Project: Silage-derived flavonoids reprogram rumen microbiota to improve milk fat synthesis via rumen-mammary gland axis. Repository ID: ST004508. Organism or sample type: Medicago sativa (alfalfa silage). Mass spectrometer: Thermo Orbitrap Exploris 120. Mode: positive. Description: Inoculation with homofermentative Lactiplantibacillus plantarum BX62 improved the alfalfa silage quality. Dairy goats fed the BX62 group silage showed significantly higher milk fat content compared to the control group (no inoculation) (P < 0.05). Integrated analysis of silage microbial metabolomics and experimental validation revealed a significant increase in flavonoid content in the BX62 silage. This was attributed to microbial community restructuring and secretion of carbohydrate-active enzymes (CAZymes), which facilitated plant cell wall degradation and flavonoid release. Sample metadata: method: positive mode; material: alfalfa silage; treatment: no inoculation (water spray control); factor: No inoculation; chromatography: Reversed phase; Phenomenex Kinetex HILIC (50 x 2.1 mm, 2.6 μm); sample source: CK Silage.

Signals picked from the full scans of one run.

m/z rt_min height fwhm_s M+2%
477.188 4.17 4.0e6 3 -
335.257 4.17 3.1e6 5 -
219.174 4.17 2.9e6 7 -
199.148 4.17 2.6e6 5 -
343.188 4.17 2.3e6 3 -
451.267 4.17 2.0e6 4 -
207.138 4.17 2.0e6 4 -
189.164 4.17 1.9e6 5 -
201.164 4.17 1.9e6 4 -
610.504 4.17 1.9e6 7 -
455.206 4.17 1.7e6 3 -
440.301 4.17 1.7e6 6 -
673.392 4.17 1.6e6 5 -
203.143 4.17 1.4e6 4 -
400.270 4.17 1.3e6 5 -
446.311 4.17 1.2e6 5 -
354.285 4.17 1.2e6 3 -
432.331 4.17 1.2e6 4 -
217.159 4.18 4.4e6 5 -
331.248 4.18 2.8e6 4 -
642.434 4.18 2.1e6 3 -
1029.527 4.18 1.9e6 3 -
462.415 4.18 1.7e6 3 -
173.132 4.18 1.3e6 5 -
366.204 4.18 1.2e6 6 -
643.418 4.18 9.2e6 3 -
253.180 4.18 5.7e6 4 -
354.264 4.18 4.9e6 3 -
432.297 4.18 4.5e6 3 -
356.279 4.18 4.4e6 4 -
172.169 4.18 3.8e6 3 -
455.352 4.18 3.2e6 4 -
207.174 4.18 1.8e6 4 -
267.157 4.18 1.6e6 3 -
237.185 4.19 4.2e6 5 79
645.432 4.19 3.4e6 3 -
473.362 4.19 3.2e6 5 -
74.060 4.19 2.1e6 5 -
363.178 4.19 1.8e6 3 -
955.489 4.19 1.7e6 3 -
418.389 4.20 8.7e6 4 -
408.274 4.20 4.6e6 4 -
351.193 4.20 7.2e6 4 7
675.408 4.20 6.1e6 3 -
259.205 4.20 4.7e6 3 -
670.453 4.20 4.5e6 3 15
288.253 4.20 3.7e6 3 -
265.216 4.20 2.4e6 6 -
687.372 4.20 1.7e6 3 -
239.164 4.20 1.6e6 6 -
199.133 4.20 1.5e6 4 -
241.195 4.20 1.2e6 4 -
341.269 4.21 1.0e7 5 -
375.214 4.21 7.9e6 5 -
181.122 4.21 5.9e6 3 -
195.138 4.21 4.0e6 16 -
369.262 4.21 2.1e6 4 -
472.292 4.21 1.6e6 5 -
441.373 4.21 1.0e7 7 5
605.441 4.21 2.5e6 6 -
941.512 4.21 1.7e6 3 -
474.307 4.21 1.3e6 12 -
439.357 4.22 1.0e7 3 -
423.362 4.22 5.8e6 11 -
617.404 4.22 5.6e6 7 -
635.415 4.22 5.4e6 7 -
935.498 4.22 4.6e6 4 20
421.347 4.22 2.5e6 3 -
257.175 4.22 2.1e6 4 -
253.162 4.22 1.7e6 3 -
930.547 4.22 1.6e6 3 -
963.494 4.22 1.2e6 3 -
781.473 4.23 4.0e6 7 14
344.243 4.23 3.5e6 8 -
370.258 4.23 3.1e6 5 -
913.515 4.23 2.2e6 4 -
685.356 4.23 2.1e6 3 -
299.128 4.23 2.0e6 3 -
645.364 4.23 1.9e6 3 -
663.374 4.23 1.9e6 3 -
469.332 4.23 1.6e6 5 -
349.198 4.23 1.0e7 4 -
457.368 4.23 9.7e6 4 -
85.076 4.23 7.0e6 2 -
279.157 4.23 3.6e6 5 -
393.204 4.23 1.7e6 8 -
332.220 4.24 1.0e7 3 -
407.240 4.24 1.9e6 14 -
365.173 4.24 1.7e6 4 -
103.112 4.24 1.4e6 82 -
372.274 4.24 5.6e6 5 -
347.256 4.24 3.9e6 4 -
327.217 4.24 1.9e6 4 -
515.371 4.24 1.6e6 8 -
444.297 4.24 1.2e6 4 -
348.194 4.24 1.2e6 3 -
376.306 4.25 8.5e6 3 -
241.180 4.25 7.4e6 4 -
323.222 4.25 7.1e6 3 -
474.249 4.25 4.7e6 3 -
